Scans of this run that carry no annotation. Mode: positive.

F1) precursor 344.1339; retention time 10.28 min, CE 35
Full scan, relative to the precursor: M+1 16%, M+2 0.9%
136.0344	41
165.0605	114
182.0564	999
326.1214	55

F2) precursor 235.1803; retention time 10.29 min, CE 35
86.0758	999

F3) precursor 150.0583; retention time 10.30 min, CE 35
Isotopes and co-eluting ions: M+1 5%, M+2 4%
103.9839	386
132.9836	999
134.0090	40

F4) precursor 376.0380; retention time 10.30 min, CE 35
307.9471	999
308.9432	64

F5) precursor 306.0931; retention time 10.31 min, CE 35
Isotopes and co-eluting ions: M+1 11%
142.9896	104
144.0606	999

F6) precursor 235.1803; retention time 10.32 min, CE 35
86.0886	999
87.1178	63

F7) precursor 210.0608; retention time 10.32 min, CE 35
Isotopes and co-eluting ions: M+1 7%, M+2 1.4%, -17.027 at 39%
175.0248	103
192.9145	999

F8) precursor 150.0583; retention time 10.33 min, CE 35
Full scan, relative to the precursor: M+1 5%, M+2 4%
104.0268	371
133.0257	999
134.0124	46

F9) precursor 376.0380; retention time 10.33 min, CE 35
307.9341	999
309.0429	52

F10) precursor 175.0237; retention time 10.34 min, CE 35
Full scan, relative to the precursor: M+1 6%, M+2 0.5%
88.0049	246
122.0221	307
128.9575	522
130.0656	143
132.0807	64
146.9766	999
157.0370	627
160.0163	45

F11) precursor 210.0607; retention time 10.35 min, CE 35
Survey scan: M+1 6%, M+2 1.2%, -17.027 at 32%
175.0014	103
192.8581	999

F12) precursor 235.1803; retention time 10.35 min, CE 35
86.0623	999
87.0579	48

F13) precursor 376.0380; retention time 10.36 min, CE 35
307.9161	999
308.9828	55

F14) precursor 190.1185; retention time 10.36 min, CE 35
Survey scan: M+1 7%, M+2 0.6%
71.0123	57
117.1263	37
134.0868	847
135.1100	44
144.0573	999
145.0331	104
173.0921	36

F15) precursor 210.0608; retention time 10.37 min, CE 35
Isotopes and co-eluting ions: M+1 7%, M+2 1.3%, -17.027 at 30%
174.9465	98
192.9414	999

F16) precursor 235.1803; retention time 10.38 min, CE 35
86.0759	999
87.1323	54

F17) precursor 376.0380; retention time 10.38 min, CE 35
307.9758	999
309.0385	51

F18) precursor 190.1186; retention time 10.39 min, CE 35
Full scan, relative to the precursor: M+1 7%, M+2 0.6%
71.1016	47
117.0177	50
134.1158	889
144.0914	999
159.1215	32

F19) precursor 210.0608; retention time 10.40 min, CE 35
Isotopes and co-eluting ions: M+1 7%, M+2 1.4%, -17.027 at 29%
175.0097	97
192.9067	999

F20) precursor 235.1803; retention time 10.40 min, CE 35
86.0532	999
87.0490	52

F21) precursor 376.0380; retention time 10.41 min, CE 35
307.9722	999
308.9581	77

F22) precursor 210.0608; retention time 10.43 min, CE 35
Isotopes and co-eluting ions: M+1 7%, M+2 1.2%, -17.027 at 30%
174.9831	107
192.8604	999

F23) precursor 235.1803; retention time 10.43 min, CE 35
86.0374	999
87.0573	42

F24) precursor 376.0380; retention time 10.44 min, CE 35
307.9452	999
309.0511	53

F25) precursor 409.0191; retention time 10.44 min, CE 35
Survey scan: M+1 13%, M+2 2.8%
274.9853	34
318.9307	133
347.0550	93
363.0334	74
372.9867	61
390.9479	999

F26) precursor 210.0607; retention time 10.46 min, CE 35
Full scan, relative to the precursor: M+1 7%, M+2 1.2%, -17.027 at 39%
174.9763	95
192.8759	999

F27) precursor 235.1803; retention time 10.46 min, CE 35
86.0400	999
87.0502	61

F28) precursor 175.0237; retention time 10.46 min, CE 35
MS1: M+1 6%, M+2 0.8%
87.9947	839
116.0461	32
118.0618	63
121.9785	539
129.0708	338
130.0434	999
132.0966	582
133.1183	81
134.9391	45
144.9907	100
147.0480	536
156.1940	158
157.0348	420
158.1026	162
159.1703	147

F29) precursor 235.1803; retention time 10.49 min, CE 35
86.0886	999
87.1535	55

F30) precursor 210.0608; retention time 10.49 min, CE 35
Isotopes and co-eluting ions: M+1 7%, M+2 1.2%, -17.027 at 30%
174.9458	97
192.8962	999

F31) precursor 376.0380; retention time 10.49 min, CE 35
307.9372	999
308.9786	64

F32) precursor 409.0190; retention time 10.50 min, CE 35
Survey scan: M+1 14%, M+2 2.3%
275.0641	30
318.9091	129
347.0205	94
362.9111	68
372.9957	49
390.9411	999

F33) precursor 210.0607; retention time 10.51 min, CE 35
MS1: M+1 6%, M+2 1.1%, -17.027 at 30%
174.9466	104
192.8783	999

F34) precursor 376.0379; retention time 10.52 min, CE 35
307.9663	999
309.0129	64

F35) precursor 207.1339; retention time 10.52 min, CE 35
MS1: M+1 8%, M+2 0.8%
162.0566	999

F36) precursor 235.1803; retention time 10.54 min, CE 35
86.0613	999
87.0512	55

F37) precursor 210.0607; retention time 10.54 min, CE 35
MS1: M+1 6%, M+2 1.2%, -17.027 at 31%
174.9521	98
192.9270	999

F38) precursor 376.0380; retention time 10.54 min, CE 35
307.9211	999
309.0456	57

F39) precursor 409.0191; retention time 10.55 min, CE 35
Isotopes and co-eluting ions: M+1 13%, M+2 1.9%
318.9397	139
346.9741	100
362.9101	74
373.0700	51
390.9858	999

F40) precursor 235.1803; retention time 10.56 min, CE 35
86.0531	999
87.0629	51

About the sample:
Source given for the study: Cucurbita maxima
Acquired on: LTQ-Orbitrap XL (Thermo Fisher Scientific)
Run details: tissue: fruit; organism: Cucurbita maxima; treatment: raw; isolate: KDRI2022_SE67_CM0001
Study: LC-MS analysis of boiled squash
